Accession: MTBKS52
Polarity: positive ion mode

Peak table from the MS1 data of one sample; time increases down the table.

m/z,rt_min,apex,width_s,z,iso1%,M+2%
589.532,17.12,6.4e1,3,-,-,-
573.497,17.12,5.1e1,5,-,-,-
533.478,17.12,4.3e1,9,-,-,-
129.988,17.12,4.1e1,31,-,-,-
671.606,17.12,3.7e1,4,-,-,-
505.443,17.12,3.1e1,5,-,-,-
556.467,17.12,3.1e1,8,-,-,-
517.446,17.12,2.7e1,5,-,-,-
495.466,17.12,2.3e1,6,-,-,-
623.617,17.12,7.9e1,9,-,-,-
656.601,17.12,7.6e1,28,-,-,-
512.517,17.12,6.8e1,10,1,41,-
661.634,17.12,6.1e1,9,-,-,-
626.553,17.12,5.9e1,4,-,-,-
716.693,17.12,5.2e1,7,-,-,-
313.229,17.12,2.4e1,5,-,-,-
713.690,17.12,2.2e1,3,-,-,-
598.831,17.12,2.0e1,3,-,-,-
438.376,17.12,1.7e1,5,-,-,-
635.622,17.13,7.9e1,18,-,-,-
587.510,17.13,5.1e1,5,-,-,-
689.664,17.13,4.8e1,5,-,-,-
679.687,17.13,4.4e1,6,-,-,-
326.880,17.13,3.1e1,5,-,-,-
103.957,17.13,2.6e1,29,-,-,-
486.495,17.13,2.2e1,6,-,-,-
534.495,17.14,8.7e1,13,-,-,-
672.628,17.14,8.4e1,6,1,62,-
575.524,17.14,6.4e1,17,-,-,-
615.553,17.14,6.1e1,5,-,-,-
730.696,17.14,5.2e1,6,-,-,-
547.491,17.14,5.1e1,14,-,-,-
518.458,17.14,3.8e1,3,-,-,-
691.679,17.14,3.6e1,3,-,-,-
530.447,17.14,3.0e1,4,-,-,-
754.704,17.14,2.8e1,5,-,-,-
503.421,17.14,2.6e1,5,-,-,-
516.448,17.14,2.1e1,3,-,-,-
136.022,17.14,1.7e1,4,-,-,-
565.543,17.15,8.8e1,15,-,-,-
718.704,17.15,6.3e1,10,-,-,-
655.588,17.15,4.3e1,7,-,-,-
802.770,17.15,4.2e1,3,-,-,-
530.833,17.15,2.9e1,7,-,-,-
741.856,17.15,2.6e1,4,-,-,-
490.435,17.15,2.4e1,4,-,-,-
614.551,17.16,8.4e1,14,-,-,-
704.690,17.16,7.2e1,6,1,55,-
551.527,17.16,7.0e1,14,-,-,-
569.580,17.16,5.3e1,10,-,-,-
700.662,17.16,5.3e1,14,-,-,-
702.869,17.16,5.2e1,3,-,-,-
669.592,17.16,4.5e1,5,-,-,-
494.464,17.16,4.5e1,10,-,-,-
514.524,17.16,3.6e1,10,-,-,-
507.462,17.16,3.3e1,8,-,-,-
870.767,17.16,3.2e1,10,-,-,-
685.644,17.16,3.0e1,5,-,-,-
491.433,17.16,2.4e1,5,-,-,-
809.850,17.16,2.3e1,8,-,-,-
841.784,17.16,2.3e1,5,-,-,-
528.436,17.16,1.6e1,5,-,-,-
510.496,17.17,7.8e1,11,-,-,-
670.613,17.17,6.2e1,7,-,-,-
563.527,17.17,6.1e1,3,-,-,-
702.851,17.17,5.2e1,7,-,-,-
481.451,17.17,2.1e1,8,-,-,-
631.585,17.17,7.5e1,13,-,-,-
600.540,17.17,6.6e1,10,-,-,-
506.461,17.17,5.5e1,13,-,-,-
509.483,17.17,3.7e1,4,-,-,-
773.794,17.17,2.4e1,5,-,-,-
581.567,17.18,8.2e1,3,-,-,-
629.561,17.18,6.9e1,10,-,-,-
553.539,17.18,6.9e1,6,-,-,-
597.610,17.18,6.7e1,7,-,-,-
668.634,17.18,6.7e1,3,-,-,-
673.623,17.18,5.1e1,9,-,-,-
681.484,17.18,5.0e1,3,-,-,-
469.929,17.18,4.8e1,6,-,-,-
732.724,17.18,4.4e1,7,-,-,-
640.674,17.18,3.9e1,5,-,-,-
326.875,17.18,3.3e1,5,-,-,-
444.338,17.18,2.5e1,6,-,-,-
690.681,17.19,8.4e1,10,-,-,-
647.617,17.19,7.5e1,12,-,-,-
651.645,17.19,6.6e1,9,-,-,-
573.509,17.19,5.3e1,9,-,-,-
129.986,17.19,4.1e1,3,-,-,-
480.446,17.19,3.8e1,10,-,-,-
726.672,17.19,3.2e1,3,-,-,-
537.914,17.19,2.7e1,5,-,-,-
477.413,17.19,1.6e1,4,-,-,-
692.694,17.20,7.5e1,5,1,65,-
561.511,17.20,7.3e1,5,-,-,-
701.404,17.20,7.2e1,7,1,57,-
615.561,17.20,6.8e1,11,-,-,-
753.423,17.20,6.1e1,5,-,-,-
556.575,17.20,5.3e1,8,-,-,-
677.666,17.20,5.3e1,5,-,-,-
716.701,17.20,5.0e1,5,-,-,-
754.416,17.20,2.7e1,6,-,-,-
678.669,17.21,8.3e1,3,-,-,-
628.578,17.21,7.5e1,8,-,-,-
549.512,17.21,6.3e1,24,-,-,-
494.472,17.21,4.4e1,5,-,-,-
731.485,17.21,3.7e1,4,-,-,-
619.435,17.21,3.1e1,4,-,-,-
495.458,17.21,2.6e1,4,-,-,-
774.557,17.21,2.5e1,4,-,-,-
485.370,17.21,2.2e1,5,-,-,-
770.830,17.22,7.5e1,3,-,-,-
736.537,17.22,6.9e1,5,-,-,-
577.538,17.22,6.8e1,5,-,-,-
586.525,17.22,6.1e1,11,-,-,-
671.620,17.22,5.4e1,8,-,-,-
599.525,17.22,4.8e1,4,-,-,-
703.693,17.22,3.8e1,3,-,-,-
489.399,17.22,2.7e1,7,-,-,-
487.357,17.23,7.9e1,4,-,-,-
659.617,17.23,7.0e1,23,-,-,-
512.508,17.23,7.0e1,31,-,-,-
702.861,17.23,6.9e1,12,-,-,-
666.677,17.23,6.8e1,8,-,-,-
689.675,17.23,5.4e1,4,-,-,-
186.149,17.23,2.3e1,14,-,-,-
414.259,17.23,1.8e1,5,-,-,-
700.651,17.23,6.8e1,3,-,-,-
572.506,17.23,6.2e1,11,-,-,-
698.650,17.23,5.3e1,7,-,-,-
498.492,17.23,4.9e1,3,-,-,-
541.544,17.23,3.9e1,6,-,-,-
669.601,17.23,3.7e1,7,-,-,-
478.432,17.23,3.1e1,12,-,-,-
742.725,17.23,2.8e1,6,-,-,-
574.527,17.24,8.7e1,12,-,-,-
560.509,17.24,8.1e1,19,-,-,-
520.481,17.24,5.8e1,3,-,-,-
535.494,17.24,5.5e1,24,-,-,-
601.536,17.24,5.4e1,4,-,-,-
504.449,17.24,3.2e1,11,-,-,-
500.518,17.24,3.1e1,4,-,-,-
537.901,17.24,2.7e1,6,-,-,-
635.614,17.25,8.4e1,6,-,-,-
658.606,17.25,8.3e1,4,-,-,-
672.631,17.25,7.5e1,10,-,-,-
643.584,17.25,7.0e1,6,-,-,-
670.623,17.25,6.6e1,11,-,-,-
657.601,17.25,4.4e1,4,-,-,-
530.460,17.25,4.4e1,6,-,-,-
735.750,17.25,3.8e1,7,-,-,-
497.484,17.25,3.8e1,3,-,-,-
492.454,17.25,3.4e1,3,-,-,-
513.517,17.25,2.8e1,7,-,-,-
938.737,17.25,2.7e1,6,-,-,-
756.728,17.25,2.3e1,5,-,-,-
304.973,17.25,2.3e1,10,-,-,-
543.453,17.25,2.1e1,4,-,-,-
469.921,17.26,5.0e1,3,-,-,-
870.777,17.26,2.7e1,8,-,-,-
809.866,17.26,2.4e1,4,-,-,-
704.704,17.27,7.9e1,4,-,-,-
642.596,17.27,7.0e1,4,-,-,-
696.646,17.27,5.2e1,4,-,-,-
569.577,17.27,5.2e1,4,-,-,-
559.491,17.27,4.0e1,3,-,-,-
393.301,17.27,3.4e1,8,-,-,-
605.895,17.27,3.1e1,15,-,-,-
400.309,17.27,2.6e1,5,-,-,-
877.832,17.27,2.5e1,3,-,-,-
741.869,17.27,2.5e1,3,-,-,-
605.572,17.28,8.7e1,10,-,-,-
631.582,17.28,7.0e1,4,-,-,-
583.589,17.28,6.2e1,4,-,-,-
494.463,17.28,5.5e1,12,-,-,-
712.671,17.28,4.3e1,4,-,-,-
713.661,17.28,2.9e1,7,-,-,-
623.628,17.28,8.8e1,11,-,-,-
422.335,17.28,7.2e1,9,-,-,-
617.564,17.28,7.1e1,7,-,-,-
539.530,17.28,6.0e1,5,-,-,-
714.670,17.28,4.9e1,9,-,-,-
533.470,17.28,4.3e1,5,-,-,-
699.640,17.28,4.2e1,10,-,-,-
681.591,17.28,3.8e1,5,-,-,-
575.408,17.28,3.5e1,9,-,-,-
385.293,17.28,2.3e1,4,-,-,-
974.811,17.28,2.2e1,5,-,-,-
579.562,17.29,8.4e1,6,-,-,-
611.609,17.29,6.9e1,4,-,-,-
546.497,17.29,6.5e1,12,-,-,-
569.564,17.29,6.2e1,11,-,-,-
655.591,17.29,4.7e1,7,-,-,-
559.484,17.29,4.5e1,5,-,-,-
684.207,17.29,3.3e1,4,-,-,-
726.662,17.29,3.0e1,4,-,-,-
698.214,17.29,2.8e1,6,-,-,-
615.549,17.30,6.5e1,6,-,-,-
665.663,17.30,5.8e1,4,-,-,-
675.649,17.30,5.4e1,13,-,-,-
482.458,17.30,4.8e1,6,-,-,-
689.651,17.30,4.7e1,6,-,-,-
541.551,17.30,4.1e1,5,-,-,-
466.425,17.30,3.2e1,9,-,-,-
619.439,17.30,3.1e1,3,-,-,-
938.756,17.30,2.7e1,9,-,-,-
1110.792,17.30,2.1e1,5,-,-,-
614.543,17.31,7.8e1,4,-,-,-
720.718,17.31,5.4e1,6,-,-,-
906.813,17.31,3.0e1,7,-,-,-
490.431,17.31,2.9e1,7,-,-,-
772.750,17.31,2.2e1,4,-,-,-
754.708,17.31,2.1e1,5,-,-,-
719.822,17.31,2.0e1,4,-,-,-
383.274,17.31,1.7e1,3,-,-,-
702.677,17.32,7.3e1,7,1,53,-
600.546,17.32,7.0e1,17,-,-,-
708.492,17.32,6.8e1,3,-,-,-
589.543,17.32,6.4e1,4,-,-,-
572.506,17.32,5.8e1,8,-,-,-
698.639,17.32,4.8e1,12,-,-,-
612.545,17.32,4.5e1,3,-,-,-
838.827,17.32,4.5e1,15,-,-,-
746.751,17.32,3.9e1,4,-,-,-
765.533,17.32,3.1e1,4,-,-,-
673.888,17.32,2.8e1,3,-,-,-
766.725,17.32,2.8e1,6,-,-,-
613.629,17.32,2.6e1,5,-,-,-
399.315,17.33,8.6e1,4,-,-,-
560.509,17.33,8.1e1,19,-,-,-
565.536,17.33,7.8e1,9,-,-,-
677.667,17.33,6.2e1,5,-,-,-
413.264,17.33,5.9e1,3,-,-,-
558.497,17.33,4.5e1,5,-,-,-
518.464,17.33,4.3e1,8,-,-,-
468.449,17.33,3.3e1,12,-,-,-
743.707,17.33,2.7e1,3,-,-,-
527.413,17.33,2.2e1,6,-,-,-
631.575,17.34,7.8e1,5,-,-,-
639.658,17.34,4.3e1,3,-,-,-
687.647,17.34,3.8e1,5,-,-,-
470.463,17.34,3.1e1,10,-,-,-
516.439,17.34,2.4e1,6,-,-,-
1042.776,17.34,2.1e1,5,-,-,-
407.336,17.34,1.9e1,6,-,-,-
666.665,17.34,8.0e1,6,-,-,-
680.691,17.34,6.2e1,4,-,-,-
655.603,17.34,4.6e1,7,-,-,-
484.489,17.34,4.6e1,11,-,-,-
571.491,17.34,4.4e1,3,-,-,-
809.850,17.34,2.6e1,4,-,-,-
645.608,17.35,6.4e1,8,-,-,-
532.477,17.35,6.0e1,21,-,-,-
511.493,17.35,3.6e1,9,-,-,-
735.745,17.35,2.8e1,8,-,-,-
773.779,17.35,2.4e1,4,-,-,-
542.449,17.35,2.3e1,6,-,-,-
635.629,17.36,8.5e1,4,-,-,-
628.573,17.36,8.3e1,12,-,-,-
661.628,17.36,7.7e1,18,-,-,-
553.537,17.36,7.5e1,8,-,-,-
551.521,17.36,7.0e1,4,-,-,-
583.590,17.36,5.7e1,9,-,-,-
613.536,17.36,5.2e1,6,-,-,-
732.730,17.36,4.5e1,4,-,-,-
541.540,17.36,4.2e1,4,-,-,-
669.603,17.36,3.7e1,6,-,-,-
530.835,17.36,2.8e1,5,-,-,-
1006.747,17.36,2.0e1,3,-,-,-
534.495,17.37,8.5e1,10,-,-,-
641.568,17.37,5.9e1,4,-,-,-
706.708,17.37,5.6e1,6,-,-,-
519.454,17.37,4.4e1,10,-,-,-
545.460,17.37,3.7e1,4,-,-,-
906.829,17.37,3.1e1,8,-,-,-
485.489,17.37,2.5e1,5,-,-,-
678.674,17.38,8.6e1,8,1,66,-
587.518,17.38,5.6e1,10,-,-,-
701.647,17.38,4.4e1,6,-,-,-
544.472,17.38,3.6e1,5,-,-,-
557.466,17.38,3.0e1,4,-,-,-
473.357,17.38,2.3e1,6,-,-,-
603.552,17.39,8.7e1,43,-,-,-
649.642,17.39,8.0e1,6,-,-,-
665.672,17.39,5.6e1,6,-,-,-
654.585,17.39,5.4e1,5,-,-,-
744.732,17.39,3.2e1,5,-,-,-
742.694,17.39,3.0e1,5,-,-,-
710.676,17.39,3.8e1,7,-,-,-
497.474,17.39,2.8e1,5,-,-,-
513.502,17.39,2.7e1,3,-,-,-
477.403,17.39,2.1e1,4,-,-,-
115.084,17.40,8.1e1,5,-,-,-
702.682,17.40,7.1e1,7,-,-,-
586.531,17.40,6.3e1,6,-,-,-
673.633,17.40,5.4e1,9,-,-,-
533.468,17.40,4.8e1,5,-,-,-
559.495,17.40,4.6e1,8,-,-,-
742.501,17.40,3.4e1,13,-,-,-
353.358,17.40,2.7e1,3,-,-,-
491.424,17.40,2.6e1,6,-,-,-
472.485,17.40,1.8e1,4,-,-,-
589.532,17.41,7.6e1,3,-,-,-
551.528,17.41,7.0e1,5,-,-,-
560.509,17.41,6.7e1,4,-,-,-
700.658,17.41,5.9e1,7,-,-,-
838.817,17.41,5.9e1,7,-,-,-
716.694,17.41,5.3e1,8,-,-,-
509.479,17.41,4.1e1,11,-,-,-
427.305,17.41,2.1e1,7,-,-,-
546.491,17.42,7.7e1,27,-,-,-
413.277,17.42,6.1e1,5,-,-,-
573.507,17.42,6.0e1,11,-,-,-
480.451,17.42,3.7e1,5,-,-,-
146.980,17.42,3.6e1,8,-,-,-
509.483,17.42,3.5e1,5,-,-,-
341.264,17.42,2.6e1,6,-,-,-
149.930,17.42,2.0e1,11,-,-,-
702.851,17.43,7.5e1,5,-,-,-
570.576,17.43,6.7e1,3,-,-,-
611.629,17.43,5.3e1,6,-,-,-
571.480,17.43,3.8e1,5,-,-,-
1074.730,17.43,1.9e1,4,-,-,-
561.501,17.44,5.0e1,10,-,-,-
613.547,17.44,5.0e1,3,-,-,-
129.988,17.44,4.3e1,29,-,-,-
541.545,17.44,4.3e1,4,-,-,-
186.147,17.44,2.8e1,6,-,-,-
327.240,17.44,1.8e1,6,-,-,-
453.405,17.44,1.8e1,5,-,-,-
704.693,17.45,7.1e1,13,1,61,-
547.492,17.45,5.6e1,10,-,-,-
598.628,17.45,4.0e1,5,-,-,-
748.756,17.45,3.5e1,4,-,-,-
470.468,17.45,2.8e1,5,-,-,-
1042.797,17.45,1.9e1,4,-,-,-
369.288,17.45,1.9e1,7,-,-,-
147.935,17.45,1.7e1,4,-,-,-
686.642,17.45,6.9e1,6,-,-,-
714.678,17.45,6.8e1,27,-,-,-
770.845,17.45,6.3e1,8,-,-,-
680.687,17.45,5.9e1,3,-,-,-
643.582,17.45,5.7e1,10,-,-,-
401.937,17.45,3.6e1,5,-,-,-
726.686,17.45,3.4e1,3,-,-,-
751.506,17.45,1.7e1,3,-,-,-
665.654,17.46,7.6e1,4,-,-,-
615.547,17.46,7.1e1,7,-,-,-
718.724,17.46,4.8e1,5,-,-,-
701.658,17.46,4.1e1,7,-,-,-
482.463,17.46,4.1e1,7,-,-,-
740.675,17.46,3.1e1,3,-,-,-
642.579,17.47,8.2e1,6,-,-,-
551.534,17.47,8.1e1,4,-,-,-
672.632,17.47,7.9e1,28,-,-,-
628.582,17.47,7.7e1,5,-,-,-
625.627,17.47,5.1e1,5,-,-,-
494.470,17.47,4.8e1,7,-,-,-
906.803,17.47,3.5e1,7,-,-,-
666.669,17.48,7.9e1,4,-,-,-
611.614,17.48,7.6e1,8,-,-,-
702.673,17.48,6.3e1,8,-,-,-
533.480,17.48,5.6e1,4,-,-,-
744.711,17.48,3.9e1,5,-,-,-
545.473,17.48,3.5e1,6,-,-,-
478.439,17.48,2.8e1,5,-,-,-
743.695,17.48,2.4e1,6,-,-,-
526.527,17.49,8.1e1,16,-,-,-
510.497,17.49,8.1e1,33,-,-,-
553.536,17.49,7.3e1,6,-,-,-
520.481,17.49,7.2e1,13,-,-,-
702.863,17.49,7.1e1,3,-,-,-
670.618,17.49,6.7e1,12,-,-,-
684.627,17.49,6.6e1,15,-,-,-
734.760,17.49,6.0e1,4,-,-,-
569.575,17.49,5.4e1,6,-,-,-
544.482,17.49,4.4e1,12,-,-,-
669.597,17.49,4.3e1,4,-,-,-
742.739,17.49,3.1e1,5,-,-,-
1074.750,17.49,2.0e1,4,-,-,-
469.925,17.50,5.0e1,14,-,-,-
705.677,17.50,3.9e1,5,-,-,-
667.567,17.50,3.7e1,15,-,-,-
758.729,17.50,3.6e1,6,-,-,-
713.657,17.50,3.0e1,4,-,-,-
1006.757,17.50,2.2e1,8,-,-,-
471.328,17.50,2.0e1,4,-,-,-
574.523,17.50,8.4e1,10,-,-,-
642.596,17.50,7.7e1,9,-,-,-
563.523,17.50,6.9e1,13,-,-,-
651.654,17.50,5.9e1,6,-,-,-
484.481,17.50,4.2e1,6,-,-,-
504.447,17.50,3.9e1,3,-,-,-
764.524,17.50,3.3e1,4,-,-,-
699.659,17.50,2.9e1,6,-,-,-
486.499,17.50,2.6e1,8,-,-,-
102.087,17.50,2.5e1,6,-,-,-
407.334,17.50,2.1e1,6,-,-,-
591.555,17.51,8.6e1,6,-,-,-
589.538,17.51,8.0e1,5,-,-,-
